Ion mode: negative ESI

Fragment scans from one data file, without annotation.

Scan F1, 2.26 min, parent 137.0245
```text
• 137.024 → 100.00
```

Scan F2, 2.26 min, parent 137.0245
```text
• 137.025 → 98.39
• 93.035 → 100.00
```

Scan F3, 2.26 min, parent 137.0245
```text
• 137.024 → 91.21
• 93.035 → 100.00
```

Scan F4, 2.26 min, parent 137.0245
```text
• 137.024 → 86.96
• 93.035 → 100.00
```

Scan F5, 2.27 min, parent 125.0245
```text
• 125.024 → 100.00
```

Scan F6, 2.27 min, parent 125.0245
```text
• 125.025 → 75.54
• 81.035 → 100.00
```

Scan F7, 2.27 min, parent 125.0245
```text
• 125.025 → 76.61
• 81.035 → 100.00
```

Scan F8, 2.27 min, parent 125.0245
```text
• 125.025 → 71.14
• 81.035 → 100.00
```

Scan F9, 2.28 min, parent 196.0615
```text
• 196.062 → 100.00
• 152.072 → 74.46
```

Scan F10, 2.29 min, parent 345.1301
```text
• 345.130 → 100.00
• 341.135 → 3.30
```

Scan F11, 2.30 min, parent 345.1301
```text
• 345.131 → 100.00
• 118.051 → 33.69
```

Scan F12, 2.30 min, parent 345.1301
```text
• 345.131 → 100.00
```
